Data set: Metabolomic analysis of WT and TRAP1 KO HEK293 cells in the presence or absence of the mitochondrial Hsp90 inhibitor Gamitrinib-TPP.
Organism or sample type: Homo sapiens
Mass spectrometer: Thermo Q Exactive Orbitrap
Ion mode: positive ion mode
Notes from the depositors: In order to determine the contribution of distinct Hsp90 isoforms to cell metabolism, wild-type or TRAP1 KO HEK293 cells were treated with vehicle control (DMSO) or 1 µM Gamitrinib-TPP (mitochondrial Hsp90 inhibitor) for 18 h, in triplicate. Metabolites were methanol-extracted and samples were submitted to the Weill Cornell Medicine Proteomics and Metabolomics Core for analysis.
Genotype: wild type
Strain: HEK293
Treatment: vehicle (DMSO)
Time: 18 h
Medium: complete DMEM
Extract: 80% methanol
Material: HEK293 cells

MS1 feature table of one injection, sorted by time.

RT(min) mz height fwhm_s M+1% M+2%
13.99 295.996 9.2e4 17 - -
13.99 348.140 2.7e4 14 - -
13.99 270.058 2.0e4 24 - -
14.03 192.050 2.0e4 13 - -
14.06 340.081 8.1e4 14 - -
14.06 426.007 6.1e4 16 - -
14.06 198.209 2.0e4 48 - -
14.10 309.165 1.4e5 22 14 -
14.12 657.123 1.0e5 14 23 -
14.12 158.165 5.3e4 56 - -
14.12 651.116 3.0e4 13 - -
14.12 292.009 2.0e4 16 - -
14.12 175.119 2.0e4 49 - -
14.12 755.100 1.8e4 13 - -
14.14 205.155 8.7e4 18 - -
14.14 307.083 5.6e4 12 23 -
14.14 188.176 3.5e4 51 - -
14.16 679.105 1.9e4 14 - -
14.19 395.087 4.8e4 16 - -
14.21 187.000 8.4e4 17 - -
14.21 304.025 3.7e4 16 - -
14.23 208.982 6.1e4 17 - -
14.23 328.941 4.9e4 18 - -
14.23 204.027 2.7e4 17 - -
14.23 366.926 2.2e4 18 - -
14.23 157.080 2.0e4 55 - -
14.25 230.964 9.6e4 18 - -
14.25 334.035 3.4e4 17 - -
14.25 271.991 1.7e4 17 - -
14.27 238.038 8.6e4 14 - -
14.27 442.147 6.2e4 16 22 -
14.27 111.092 2.7e4 437 - -
14.27 350.923 2.6e4 20 - -
14.27 464.129 2.1e4 13 - -
14.30 246.938 1.8e4 14 - -
14.32 484.832 2.7e4 33 - -
14.34 340.884 5.3e4 31 - -
14.34 164.143 1.8e4 386 - -
14.36 262.907 2.2e5 51 - -
14.36 590.089 5.4e4 16 - -
